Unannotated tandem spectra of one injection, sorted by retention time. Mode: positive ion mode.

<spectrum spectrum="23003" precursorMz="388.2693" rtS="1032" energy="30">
<peak_mz>280.4848 99.5139 88.1119 83.3511 51.4160 51.1357</peak_mz>
<rel>0.22 0.23 1.00 0.23 0.25 0.24</rel>
</spectrum>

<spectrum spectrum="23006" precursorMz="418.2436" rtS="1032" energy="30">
<peak_mz>298.7518 200.6106 192.2844 135.0949 111.2881 105.5225 88.1118 51.4470</peak_mz>
<rel>0.38 0.37 0.45 0.36 0.32 0.35 1.00 0.36</rel>
</spectrum>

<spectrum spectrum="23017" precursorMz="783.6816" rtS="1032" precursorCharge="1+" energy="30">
<peak_mz>654.2510 364.2950 195.0050 189.2153 184.0741</peak_mz>
<rel>0.65 0.85 0.62 0.74 1.00</rel>
</spectrum>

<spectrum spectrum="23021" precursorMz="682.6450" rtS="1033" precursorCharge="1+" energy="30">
<peak_mz>597.4985 567.1241 476.5411 303.2833 182.1183 88.1119 71.8990</peak_mz>
<rel>0.31 0.29 0.39 0.27 0.28 1.00 0.34</rel>
</spectrum>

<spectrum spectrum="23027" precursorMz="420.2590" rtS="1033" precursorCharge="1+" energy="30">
<peak_mz>221.3929 135.2618 101.3161 60.0805</peak_mz>
<rel>1.00 0.94 0.97 0.98</rel>
</spectrum>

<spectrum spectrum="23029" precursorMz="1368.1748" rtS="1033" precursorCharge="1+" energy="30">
<peak_mz>1149.5614 975.5319 603.5694 406.3102 392.2896 353.3060 339.2894</peak_mz>
<rel>0.09 0.09 0.11 0.34 0.10 0.16 1.00</rel>
</spectrum>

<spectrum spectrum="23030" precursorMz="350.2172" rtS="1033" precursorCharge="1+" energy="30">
<peak_mz>269.2766 261.9522 232.1393 92.9229</peak_mz>
<rel>0.98 0.83 1.00 0.88</rel>
</spectrum>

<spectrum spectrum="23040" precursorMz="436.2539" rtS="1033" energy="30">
<peak_mz>167.0343 149.0233 71.0853 57.0698</peak_mz>
<rel>0.17 1.00 0.13 0.10</rel>
</spectrum>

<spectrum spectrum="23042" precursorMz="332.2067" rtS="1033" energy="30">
<peak_mz>241.6243 116.0466 104.2223 88.1120 72.4697</peak_mz>
<rel>0.75 0.77 0.77 1.00 0.72</rel>
</spectrum>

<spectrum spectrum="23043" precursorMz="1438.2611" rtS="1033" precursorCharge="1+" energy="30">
<peak_mz>672.7488 396.6784 320.2025 184.0733</peak_mz>
<rel>0.27 0.25 0.32 1.00</rel>
</spectrum>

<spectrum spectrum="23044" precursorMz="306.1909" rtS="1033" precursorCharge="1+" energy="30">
<peak_mz>294.4478 200.4881 93.2494 58.8886 56.3407</peak_mz>
<rel>1.00 0.94 0.83 0.81 0.88</rel>
</spectrum>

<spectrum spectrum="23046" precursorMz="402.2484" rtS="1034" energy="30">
<peak_mz>182.0499 134.1761 88.1120 71.1484 62.4573</peak_mz>
<rel>0.37 0.36 1.00 0.45 0.35</rel>
</spectrum>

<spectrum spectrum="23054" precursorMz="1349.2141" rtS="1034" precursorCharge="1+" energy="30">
<peak_mz>1296.0095 997.8010 752.3560 685.3652 606.5857 588.5703 576.5771 316.1311 268.2645 250.2531 238.2541</peak_mz>
<rel>0.07 0.08 0.07 0.07 0.25 0.24 0.12 0.07 0.13 1.00 0.19</rel>
</spectrum>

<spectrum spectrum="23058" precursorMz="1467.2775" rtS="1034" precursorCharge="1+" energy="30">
<peak_mz>386.3278 339.2887 184.0740 174.8972 173.0807</peak_mz>
<rel>0.34 0.65 1.00 0.36 0.85</rel>
</spectrum>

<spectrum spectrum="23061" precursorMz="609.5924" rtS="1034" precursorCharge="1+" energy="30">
<peak_mz>609.5999 591.5842 579.5786 270.2713 269.2668 268.2645 253.2639 252.2599 251.2561 250.2528 240.2597 239.2566 238.2523 88.1121</peak_mz>
<rel>0.15 0.12 0.06 0.09 0.19 0.08 0.12 0.64 1.00 0.64 0.18 0.29 0.20 0.05</rel>
</spectrum>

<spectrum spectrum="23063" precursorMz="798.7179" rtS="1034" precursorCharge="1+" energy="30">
<peak_mz>453.1139 289.0899 251.2568 250.2538 184.0737 168.9823</peak_mz>
<rel>0.29 0.30 0.89 1.00 0.81 0.28</rel>
</spectrum>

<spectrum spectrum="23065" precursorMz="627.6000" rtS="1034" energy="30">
<peak_mz>627.6081 609.6024 608.6018 591.5894 340.3568 304.2857 287.2766 286.2749 283.2620 270.2708 269.2667 268.2635 253.2640 252.2611 251.2571 251.2313 250.2526 241.2642 239.2567 238.2536 162.0582 89.0591</peak_mz>
<rel>0.14 1.00 0.11 0.29 0.15 0.23 0.31 0.28 0.09 0.08 0.35 0.41 0.07 0.43 0.69 0.06 0.66 0.07 0.25 0.14 0.06 0.06</rel>
</spectrum>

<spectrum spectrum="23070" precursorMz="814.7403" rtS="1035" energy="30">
<peak_mz>741.7079 673.6022 634.6194 618.6199 616.6057 484.3754 456.2467 355.2908 313.0421 268.2634 250.2526 238.2533 184.0732 113.0005 89.1156 88.1120</peak_mz>
<rel>0.05 0.13 0.07 0.08 0.28 0.05 0.05 0.05 0.05 0.11 1.00 0.23 0.59 0.04 0.09 0.42</rel>
</spectrum>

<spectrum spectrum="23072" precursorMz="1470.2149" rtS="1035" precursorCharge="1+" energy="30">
<peak_mz>339.2905 184.0736 183.8574</peak_mz>
<rel>1.00 0.67 0.32</rel>
</spectrum>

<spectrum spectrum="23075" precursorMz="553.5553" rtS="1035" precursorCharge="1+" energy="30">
<peak_mz>288.6013 224.3011 189.3723 147.6592 123.0797 109.1014 82.2871 65.7369 60.2281</peak_mz>
<rel>0.99 0.89 0.91 0.99 0.89 1.00 0.89 0.94 1.00</rel>
</spectrum>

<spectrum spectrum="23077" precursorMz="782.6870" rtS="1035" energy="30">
<peak_mz>592.4664 515.4140 412.0926 363.2888 293.7681 184.0733 173.8133</peak_mz>
<rel>0.97 0.73 0.72 1.00 0.65 0.85 0.61</rel>
</spectrum>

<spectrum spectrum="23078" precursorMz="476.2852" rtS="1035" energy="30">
<peak_mz>348.7938 273.8877 88.1124 76.9037 59.0603</peak_mz>
<rel>0.56 0.49 1.00 0.45 0.76</rel>
</spectrum>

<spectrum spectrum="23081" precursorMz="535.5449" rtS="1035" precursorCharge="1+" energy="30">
<peak_mz>160.8260 135.1166 115.0755 111.1167 101.0398 97.1011 96.0408 94.1070 86.8961 85.1009 83.0856 71.0854 59.0604 57.9885 57.0698</peak_mz>
<rel>0.32 0.32 0.42 0.47 0.30 0.49 0.31 0.32 0.32 0.68 0.41 1.00 0.75 0.35 0.74</rel>
</spectrum>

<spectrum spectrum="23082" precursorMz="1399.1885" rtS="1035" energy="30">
<peak_mz>1107.4133 1053.2755 215.0652 184.0734</peak_mz>
<rel>0.59 0.73 0.69 1.00</rel>
</spectrum>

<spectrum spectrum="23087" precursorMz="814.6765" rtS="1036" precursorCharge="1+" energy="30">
<peak_mz>673.5999 616.6032 539.4495 405.8721 401.3534 250.2528 238.2532 184.0731 89.1154 88.1119</peak_mz>
<rel>0.19 0.30 0.11 0.10 0.11 1.00 0.20 0.99 0.16 0.57</rel>
</spectrum>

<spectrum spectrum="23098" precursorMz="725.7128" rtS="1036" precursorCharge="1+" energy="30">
<peak_mz>516.3657 431.0306 414.3886 175.7943 173.0816 113.0599 102.1277</peak_mz>
<rel>0.32 0.33 0.31 0.27 0.28 0.95 1.00</rel>
</spectrum>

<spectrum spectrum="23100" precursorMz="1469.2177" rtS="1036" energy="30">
<peak_mz>1409.3297 1217.9783 754.3929 339.2888 184.0738 151.8095</peak_mz>
<rel>0.58 0.56 0.58 0.58 1.00 0.48</rel>
</spectrum>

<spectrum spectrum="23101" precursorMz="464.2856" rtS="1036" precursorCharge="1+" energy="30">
<peak_mz>351.4619 202.4112 178.5387 108.4759 88.1118 82.3565 74.0963 60.4453 52.9074 52.6511</peak_mz>
<rel>0.25 0.26 0.29 0.22 0.36 0.23 1.00 0.26 0.24 0.26</rel>
</spectrum>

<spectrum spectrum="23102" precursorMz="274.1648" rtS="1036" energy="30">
<peak_mz>160.2093 63.8355 58.6277</peak_mz>
<rel>0.91 1.00 0.86</rel>
</spectrum>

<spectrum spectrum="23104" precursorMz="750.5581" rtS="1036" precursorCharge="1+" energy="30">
<peak_mz>698.7433 447.1881 418.6640 284.0566 88.1119</peak_mz>
<rel>0.04 0.03 0.03 0.03 1.00</rel>
</spectrum>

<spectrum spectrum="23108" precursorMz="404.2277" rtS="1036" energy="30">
<peak_mz>228.3047 93.4387 88.1117 70.6573 70.5318 55.5570</peak_mz>
<rel>0.21 0.20 1.00 0.21 0.22 0.22</rel>
</spectrum>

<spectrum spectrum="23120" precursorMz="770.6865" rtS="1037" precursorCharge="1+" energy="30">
<peak_mz>367.3290 353.3055 246.1815 184.0737 173.0820 113.0596 83.0496</peak_mz>
<rel>0.42 0.62 0.38 0.46 0.43 1.00 0.38</rel>
</spectrum>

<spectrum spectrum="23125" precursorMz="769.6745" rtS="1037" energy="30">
<peak_mz>726.5580 709.5723 532.7714 353.3040 349.3526 184.0733 150.1366 113.0592 85.0644</peak_mz>
<rel>0.72 0.97 0.63 1.00 0.68 0.64 0.62 0.70 0.63</rel>
</spectrum>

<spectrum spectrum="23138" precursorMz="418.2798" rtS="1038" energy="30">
<peak_mz>337.0292 88.1121 74.0964 59.0604</peak_mz>
<rel>0.47 1.00 0.96 0.83</rel>
</spectrum>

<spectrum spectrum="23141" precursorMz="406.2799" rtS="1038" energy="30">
<peak_mz>348.1409 255.9847 140.9026 88.1118</peak_mz>
<rel>0.38 0.38 0.40 1.00</rel>
</spectrum>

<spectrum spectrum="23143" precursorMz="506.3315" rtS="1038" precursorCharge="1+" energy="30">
<peak_mz>455.8033 442.4024 304.8427 151.8762 88.1119</peak_mz>
<rel>0.32 0.26 0.26 0.22 1.00</rel>
</spectrum>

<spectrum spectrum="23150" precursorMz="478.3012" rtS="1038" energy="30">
<peak_mz>418.2909 359.9191 172.9953 88.1119</peak_mz>
<rel>0.04 0.04 0.04 1.00</rel>
</spectrum>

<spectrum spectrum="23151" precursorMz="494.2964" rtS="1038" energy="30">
<peak_mz>102.1279 59.0604</peak_mz>
<rel>0.95 1.00</rel>
</spectrum>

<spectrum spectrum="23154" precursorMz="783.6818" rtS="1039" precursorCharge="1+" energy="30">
<peak_mz>678.1998 529.2189 184.0733 131.1633 111.8835 109.9237 88.1119</peak_mz>
<rel>0.12 0.10 0.59 0.10 0.12 0.10 1.00</rel>
</spectrum>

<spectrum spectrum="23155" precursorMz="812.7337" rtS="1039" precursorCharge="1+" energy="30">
<peak_mz>671.5986 667.1484 332.2802 305.7386 246.9824 184.0740 91.0376 88.1119</peak_mz>
<rel>0.35 0.12 0.12 0.12 0.11 0.48 0.11 1.00</rel>
</spectrum>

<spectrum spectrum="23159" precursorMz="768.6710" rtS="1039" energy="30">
<peak_mz>725.5475 605.5887 447.3468 445.3345 166.2077 164.0074 120.9664</peak_mz>
<rel>1.00 0.52 0.57 0.38 0.32 0.48 0.35</rel>
</spectrum>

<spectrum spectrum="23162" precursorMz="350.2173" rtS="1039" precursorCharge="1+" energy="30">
<peak_mz>238.6931 114.5644</peak_mz>
<rel>0.81 1.00</rel>
</spectrum>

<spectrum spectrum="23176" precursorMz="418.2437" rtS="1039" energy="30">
<peak_mz>299.1712 181.8199 175.9792 135.9194 88.1120 74.0966</peak_mz>
<rel>0.29 0.30 0.25 0.30 1.00 0.34</rel>
</spectrum>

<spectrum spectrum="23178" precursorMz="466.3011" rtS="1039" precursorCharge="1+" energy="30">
<peak_mz>288.1204 189.7650 175.2896 161.4531 123.0813 119.1758 77.3410 51.6581 51.0459</peak_mz>
<rel>0.79 0.76 0.92 1.00 0.89 0.78 0.95 0.82 0.73</rel>
</spectrum>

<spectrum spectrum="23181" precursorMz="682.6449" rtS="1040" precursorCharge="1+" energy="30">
<peak_mz>657.0136 314.2350 200.9725 121.8597 88.1116</peak_mz>
<rel>0.97 0.87 0.98 0.83 1.00</rel>
</spectrum>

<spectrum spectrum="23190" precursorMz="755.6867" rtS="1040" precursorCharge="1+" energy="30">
<peak_mz>324.7567 184.0734 148.9951 104.8904</peak_mz>
<rel>0.75 0.98 1.00 0.89</rel>
</spectrum>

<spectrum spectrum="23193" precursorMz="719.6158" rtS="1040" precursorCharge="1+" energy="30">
<peak_mz>719.6152 659.5942 79.9576</peak_mz>
<rel>1.00 0.04 0.05</rel>
</spectrum>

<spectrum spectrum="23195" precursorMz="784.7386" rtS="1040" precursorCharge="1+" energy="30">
<peak_mz>184.0737 88.1119</peak_mz>
<rel>0.05 1.00</rel>
</spectrum>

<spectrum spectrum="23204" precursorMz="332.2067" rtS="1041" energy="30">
<peak_mz>157.1861 88.1118 64.4362 57.8931 57.6836 54.7438 54.4880</peak_mz>
<rel>0.74 1.00 0.71 0.80 0.74 0.69 0.80</rel>
</spectrum>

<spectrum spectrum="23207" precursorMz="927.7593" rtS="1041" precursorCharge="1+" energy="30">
<peak_mz>285.7739 237.3691 144.0655 130.2378 109.3122</peak_mz>
<rel>0.75 0.72 1.00 0.77 0.71</rel>
</spectrum>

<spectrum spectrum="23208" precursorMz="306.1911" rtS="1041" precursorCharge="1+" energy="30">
<peak_mz>147.7858 121.0646 104.4366 52.1940</peak_mz>
<rel>1.00 0.99 0.88 0.91</rel>
</spectrum>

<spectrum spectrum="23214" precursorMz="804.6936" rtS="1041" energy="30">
<peak_mz>186.0779 185.0768 184.0731 86.0965</peak_mz>
<rel>0.11 0.17 1.00 0.03</rel>
</spectrum>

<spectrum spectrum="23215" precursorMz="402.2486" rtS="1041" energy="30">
<peak_mz>189.3898 102.1277 88.1119 79.6865 66.3966 54.3458</peak_mz>
<rel>0.37 0.44 1.00 0.38 0.40 0.40</rel>
</spectrum>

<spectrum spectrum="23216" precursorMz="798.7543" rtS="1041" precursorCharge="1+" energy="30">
<peak_mz>636.6234 620.6255 619.6219 618.6099 617.6063 616.6093 606.6105 386.3914 385.3882 269.2670 268.2641 252.2603 251.2561 250.2526 240.2600 239.2564 238.2530 184.0731 102.1273 95.0853</peak_mz>
<rel>0.07 0.14 0.05 0.30 0.11 0.04 0.05 0.03 0.03 0.07 0.06 0.25 0.95 1.00 0.03 0.16 0.19 0.03 0.22 0.04</rel>
</spectrum>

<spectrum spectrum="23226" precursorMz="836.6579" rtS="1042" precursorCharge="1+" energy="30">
<peak_mz>836.6570 470.3062 184.0734 93.0742 92.9626</peak_mz>
<rel>1.00 0.01 0.03 0.01 0.05</rel>
</spectrum>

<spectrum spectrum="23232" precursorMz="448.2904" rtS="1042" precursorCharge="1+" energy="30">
<peak_mz>370.3360 313.6283 304.1215 129.5103 121.6595 88.1121</peak_mz>
<rel>0.15 0.15 0.15 0.14 0.14 1.00</rel>
</spectrum>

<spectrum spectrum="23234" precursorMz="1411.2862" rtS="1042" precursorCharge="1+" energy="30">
<peak_mz>1390.1364 762.0636 182.3720</peak_mz>
<rel>0.95 1.00 0.92</rel>
</spectrum>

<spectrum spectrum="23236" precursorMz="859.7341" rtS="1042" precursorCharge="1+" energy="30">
<peak_mz>796.6666 776.8900 634.6120 618.6190 616.6042 605.4880 604.6072 547.0034 384.3859 268.2643 251.2557 250.2527 238.2539 184.0744 143.8127 121.1019 103.9200</peak_mz>
<rel>0.07 0.04 0.17 0.10 0.38 0.04 0.10 0.03 0.04 0.11 0.06 1.00 0.16 0.07 0.04 0.04 0.03</rel>
</spectrum>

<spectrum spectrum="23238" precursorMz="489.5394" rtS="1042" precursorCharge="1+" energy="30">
<peak_mz>111.1164 97.1009 88.1118 85.1010 83.0854 71.0853 69.0697 59.0602 57.0698</peak_mz>
<rel>0.49 1.00 0.57 0.28 0.71 0.42 0.45 0.36 0.40</rel>
</spectrum>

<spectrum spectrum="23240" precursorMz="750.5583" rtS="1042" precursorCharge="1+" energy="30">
<peak_mz>750.5671 548.0443 336.4074 88.1120</peak_mz>
<rel>0.04 0.04 0.04 1.00</rel>
</spectrum>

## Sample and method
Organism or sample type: Caenorhabditis elegans
MS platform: Thermo Orbitrap ID-X Tribrid
Medium: NGM plates with OP50, 51 mM NaCl
Material: whole worms (day 1 adults)
Time: day 1 adult
Genotype: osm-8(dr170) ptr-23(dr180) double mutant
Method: positive mode lipidomics, C18
Run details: sample source: C.Elegans tissue
Dataset: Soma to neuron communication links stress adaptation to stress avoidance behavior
